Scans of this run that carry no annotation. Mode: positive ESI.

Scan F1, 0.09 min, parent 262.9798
67.058; 8
82.999; 31
101.007; 53
101.969; 7
104.989; 100
121.029; 7
123.080; 7
128.949; 12
132.132; 9
143.013; 38
143.051; 60
146.088; 7
162.000; 21
170.085; 8
180.100; 7
180.974; 22
203.029; 22
203.068; 39
203.094; 7
203.109; 27
204.940; 12
221.122; 8
228.126; 16
244.891; 8
245.135; 25
245.220; 7
246.132; 9
246.178; 12

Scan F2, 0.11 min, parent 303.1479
59.063; 5
88.113; 3
89.116; 1
128.953; 2
138.968; 4
158.047; 1
180.979; 4
181.011; 2
198.955; 1
199.024; 2
220.973; 6
241.068; 2
242.955; 2
244.130; 1
244.939; 2
258.881; 2
261.166; 2
267.186; 2
268.197; 3
268.236; 3
284.917; 2
285.164; 4
285.181; 3
285.226; 3
286.173; 2
286.200; 3
286.220; 3
303.147; 100

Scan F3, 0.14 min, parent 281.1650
149.023; 54
150.026; 76
151.028; 100
205.084; 3
206.088; 7
207.091; 18
281.166; 31

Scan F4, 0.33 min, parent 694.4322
89.061; 4
133.086; 8
177.115; 3
189.111; 1
199.125; 1
221.139; 3
283.177; 2
309.194; 2
327.198; 2
371.229; 1
397.238; 1
441.255; 1
579.530; 19
608.385; 2
659.258; 1
659.347; 1
659.379; 1
669.914; 1
677.400; 5
683.095; 2
685.906; 5
688.759; 10
688.799; 2
689.069; 1
689.102; 5
689.424; 1
692.104; 1
694.432; 100

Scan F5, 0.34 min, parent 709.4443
89.060; 3
133.086; 6
177.042; 6
177.112; 4
179.040; 2
221.139; 2
230.043; 3
232.042; 2
283.048; 12
285.046; 7
336.053; 30
338.050; 23
389.058; 13
391.054; 14
442.058; 18
444.056; 29
495.060; 16
497.059; 41
548.068; 3
550.062; 9
591.356; 2
603.068; 15
604.069; 2
656.063; 6
700.926; 9
703.438; 2
703.781; 3
709.443; 100

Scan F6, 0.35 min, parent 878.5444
89.060; 1
133.086; 2
177.111; 1
309.189; 1
861.512; 1
870.026; 11
870.530; 2
875.726; 1
878.537; 100

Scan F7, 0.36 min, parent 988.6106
132.075; 1
133.084; 1
177.114; 1
719.533; 1
721.527; 1
749.049; 2
880.523; 1
939.517; 1
939.579; 1
971.464; 1
980.089; 6
980.572; 1
980.610; 1
985.452; 1
986.974; 1
988.602; 100

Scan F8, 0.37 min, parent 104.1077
58.067; 33
59.074; 3
60.082; 46
104.106; 100

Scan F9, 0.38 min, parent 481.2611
112.895; 1
136.940; 24
201.933; 1
202.970; 2
218.943; 18
234.918; 5
284.806; 1
284.971; 2
300.945; 21
316.919; 24
317.047; 1
317.119; 1
382.946; 4
398.922; 3
481.257; 100

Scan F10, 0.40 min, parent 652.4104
112.896; 48
114.894; 13
133.086; 13
136.940; 33
201.931; 13
210.870; 14
218.944; 15
234.912; 23
260.762; 28
276.905; 15
284.804; 30
292.877; 100
300.947; 17
308.851; 47
316.917; 27
332.891; 16
358.737; 42
406.833; 13
456.714; 35
456.794; 13
456.868; 18
472.851; 43
488.834; 14
554.263; 13
554.691; 87
554.855; 78
570.856; 15
635.388; 91

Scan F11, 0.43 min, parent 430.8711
136.940; 76
234.917; 100
328.154; 3
332.895; 97
430.870; 29

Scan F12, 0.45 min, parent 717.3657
330.156; 13
331.160; 10
425.131; 1
426.138; 1
715.087; 1
717.364; 100

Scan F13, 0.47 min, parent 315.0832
136.940; 1
150.975; 2
150.985; 1
217.113; 1
227.125; 1
233.063; 1
233.076; 1
255.110; 1
269.124; 1
279.155; 1
280.171; 1
297.123; 1
297.178; 1
298.167; 1
298.200; 1
315.083; 100

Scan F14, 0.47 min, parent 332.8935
136.940; 100
234.918; 89
332.895; 35

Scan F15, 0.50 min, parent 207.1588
59.054; 19
73.067; 100
89.068; 4
91.053; 7
93.034; 9
104.993; 3
105.069; 5
107.092; 6
109.024; 3
117.090; 5
121.028; 58
131.107; 37
135.079; 9
147.115; 11
149.059; 67
149.103; 15
151.078; 4
151.088; 4
163.077; 4
189.092; 8
189.153; 21

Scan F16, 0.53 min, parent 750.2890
364.119; 100
425.133; 28
750.294; 25

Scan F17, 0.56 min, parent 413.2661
88.113; 29
172.174; 1
294.134; 1
338.160; 2
378.182; 1
378.201; 2
378.239; 2
396.230; 20
413.265; 100

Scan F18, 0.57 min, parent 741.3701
414.215; 100
415.220; 13
416.215; 36
741.371; 29

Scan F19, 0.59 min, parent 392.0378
97.064; 4
149.021; 18
149.034; 3
150.021; 5
205.078; 5
279.156; 3
302.178; 8
318.294; 3
357.216; 4
357.245; 9
374.239; 22
374.269; 17
375.078; 7
375.201; 6
375.247; 70
376.259; 100

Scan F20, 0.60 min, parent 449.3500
74.099; 13
133.069; 1
298.146; 1
302.190; 1
376.259; 12
432.198; 1
449.348; 100

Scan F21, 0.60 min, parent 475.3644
59.063; 3
88.113; 3
100.112; 7
376.257; 65
415.206; 3
475.361; 100

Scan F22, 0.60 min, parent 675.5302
140.143; 2
300.278; 34
376.262; 19
460.407; 12
486.424; 4
487.903; 59
488.407; 3
599.549; 25
675.531; 100

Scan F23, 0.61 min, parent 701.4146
326.162; 10
376.259; 100
701.413; 90

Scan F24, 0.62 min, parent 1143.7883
376.259; 48
393.286; 88
751.510; 29
768.537; 100
1143.789; 36

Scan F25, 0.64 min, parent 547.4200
172.170; 19
376.260; 100
547.422; 51

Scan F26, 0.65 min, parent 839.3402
425.136; 26
453.168; 100
463.363; 55
464.368; 65
839.339; 22

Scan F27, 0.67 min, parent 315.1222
59.068; 3
105.035; 16
148.108; 5
149.060; 100
162.127; 4
187.113; 12
199.105; 6
279.222; 4
280.234; 6
315.120; 14

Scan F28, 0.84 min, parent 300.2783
58.068; 24
123.117; 1
139.073; 1
140.143; 25
171.126; 1
209.150; 10
235.166; 12
259.167; 1
261.182; 3
263.733; 9
265.215; 1
275.196; 4
283.228; 1
291.764; 1
300.278; 100

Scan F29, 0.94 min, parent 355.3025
59.064; 13
136.059; 8
145.948; 14
149.064; 9
169.963; 14
171.969; 10
173.988; 13
198.127; 22
205.109; 7
207.975; 7
213.136; 10
217.958; 6
219.987; 6
226.160; 9
233.118; 14
241.205; 7
243.183; 9
252.176; 9
268.209; 10
273.184; 6
282.220; 11
291.047; 33
295.124; 6
319.226; 7
319.262; 7
325.265; 100
338.279; 21
340.289; 30

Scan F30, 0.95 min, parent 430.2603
59.071; 2
88.114; 46
99.082; 1
115.076; 12
215.101; 3
249.129; 4
251.122; 4
269.264; 10
333.300; 8
340.248; 5
342.166; 8
353.237; 3
372.293; 5
372.328; 17
377.292; 8
389.257; 6
395.193; 6
395.255; 4
395.290; 6
413.193; 20
413.231; 17
413.309; 4
430.256; 100

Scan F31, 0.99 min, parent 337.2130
59.063; 52
161.094; 3
187.074; 2
215.104; 3
250.216; 3
277.175; 3
279.094; 4
319.208; 3
319.260; 2
320.195; 2
337.210; 100

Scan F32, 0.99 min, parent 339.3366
58.070; 3
59.062; 4
97.069; 2
98.981; 2
114.965; 4
121.063; 5
140.143; 9
149.057; 3
149.099; 6
157.097; 2
165.128; 3
209.152; 2
217.120; 5
227.156; 3
256.968; 5
257.198; 5
278.954; 3
279.193; 2
279.244; 2
281.203; 3
289.217; 5
307.228; 11
321.197; 7
321.238; 20
321.285; 3
321.310; 4
322.270; 6
339.337; 100

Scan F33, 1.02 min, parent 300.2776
57.893; 1
58.068; 16
83.090; 1
133.086; 1
135.080; 1
140.144; 14
153.090; 1
165.084; 1
171.126; 1
180.978; 1
205.117; 1
209.149; 7
219.137; 1
235.166; 6
247.207; 1
247.236; 1
259.161; 1
261.179; 2
263.730; 5
265.216; 3
275.191; 1
282.272; 1
282.318; 6
283.153; 1
283.181; 3
283.225; 3
283.257; 1
300.279; 100

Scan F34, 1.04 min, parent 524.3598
71.087; 1
85.105; 1
87.045; 1
89.061; 3
121.063; 2
133.084; 3
165.089; 1
177.112; 3
247.205; 3
265.172; 1
279.159; 1
291.235; 4
297.163; 1
309.191; 2
317.241; 1
335.255; 2
339.288; 6
352.754; 1
383.259; 6
429.253; 2
452.784; 7
493.839; 1
503.287; 1
506.295; 1
514.219; 1
515.846; 30
516.348; 3
524.361; 100

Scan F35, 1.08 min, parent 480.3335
57.074; 1
71.089; 4
85.102; 2
89.060; 4
121.065; 3
127.149; 2
133.087; 6
165.089; 3
175.101; 3
177.117; 6
201.244; 2
209.117; 2
214.212; 2
221.142; 2
247.204; 4
289.251; 2
291.236; 8
308.293; 3
335.259; 1
400.231; 3
408.752; 7
463.307; 3
471.822; 43
472.323; 2
478.833; 1
480.333; 100

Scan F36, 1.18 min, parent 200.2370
54.988; 6
71.956; 3
98.976; 72
140.000; 14
158.995; 8
159.034; 8
200.237; 100

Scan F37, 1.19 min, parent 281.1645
57.073; 5
121.031; 5
122.033; 3
123.033; 4
149.024; 54
150.026; 67
151.028; 100
206.094; 4
207.090; 16
263.231; 6
281.164; 35

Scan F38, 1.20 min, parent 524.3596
71.086; 1
89.063; 3
121.065; 3
133.085; 5
165.089; 1
175.098; 2
177.112; 3
221.137; 2
247.205; 4
265.159; 1
291.234; 4
339.291; 39
352.752; 1
444.266; 1
444.336; 1
452.779; 7
481.222; 2
481.240; 2
503.314; 2
506.276; 1
515.850; 31
516.354; 2
524.362; 100

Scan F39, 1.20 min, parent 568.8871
124.999; 5
184.073; 100
185.077; 3
550.329; 8
568.890; 9

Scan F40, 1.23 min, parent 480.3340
71.090; 2
85.102; 2
89.061; 3
121.066; 3
133.085; 5
165.092; 2
177.113; 4
209.120; 2
221.137; 2
243.150; 1
247.207; 4
291.236; 4
308.293; 3
330.735; 1
335.250; 2
337.275; 2
339.254; 21
353.213; 1
408.753; 10
459.286; 1
463.306; 1
471.821; 35
478.812; 1
480.332; 100

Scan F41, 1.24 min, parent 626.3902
184.073; 19
568.340; 100
626.392; 29

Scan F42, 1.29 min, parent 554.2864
365.231; 23
413.269; 93
537.342; 30
554.284; 100

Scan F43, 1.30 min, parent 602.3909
184.074; 20
526.325; 4
544.339; 100
602.397; 20

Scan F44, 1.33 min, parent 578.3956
184.071; 17
301.136; 3
502.326; 4
520.339; 100

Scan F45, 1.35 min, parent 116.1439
58.067; 2
59.993; 16
71.994; 2
72.079; 1
74.098; 21
88.023; 10
99.001; 1
116.144; 100

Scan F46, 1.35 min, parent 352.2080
59.062; 58
74.099; 15
121.027; 3
292.161; 4
335.263; 15
335.302; 10
352.210; 100

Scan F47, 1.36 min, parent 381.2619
58.067; 4
88.113; 100
102.130; 10
103.089; 7
103.129; 4
140.142; 15
179.104; 10
203.143; 3
260.966; 3
280.155; 5
363.281; 15
381.259; 87

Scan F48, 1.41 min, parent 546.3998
89.060; 2
121.065; 2
133.086; 4
165.091; 2
177.111; 2
184.073; 14
209.119; 2
247.206; 4
291.232; 8
335.260; 3
403.231; 11
529.373; 43
546.396; 100

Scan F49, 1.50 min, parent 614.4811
89.062; 1
133.085; 2
177.109; 2
335.129; 1
336.255; 1
365.230; 19
415.257; 3
536.349; 1
537.342; 20
554.365; 1
579.388; 28
596.423; 1
597.453; 14
614.479; 100

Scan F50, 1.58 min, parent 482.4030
89.062; 2
133.085; 6
177.114; 4
221.138; 2
283.176; 6
310.307; 5
339.285; 12
339.303; 2
341.272; 17
447.284; 8
447.323; 2
465.287; 4
465.377; 59
482.404; 100

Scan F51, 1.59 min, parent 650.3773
103.022; 1
145.068; 2
147.047; 13
161.100; 1
189.095; 1
191.073; 6
221.085; 2
233.119; 1
235.100; 3
265.111; 1
279.126; 1
411.203; 2
453.251; 18
615.340; 3
650.376; 100

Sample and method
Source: Mus musculus
Strain: C57BL/6
Treatment: high-fat diet plus streptozotocin
Time: 16 weeks of age
Material: dorsal root ganglia
Title: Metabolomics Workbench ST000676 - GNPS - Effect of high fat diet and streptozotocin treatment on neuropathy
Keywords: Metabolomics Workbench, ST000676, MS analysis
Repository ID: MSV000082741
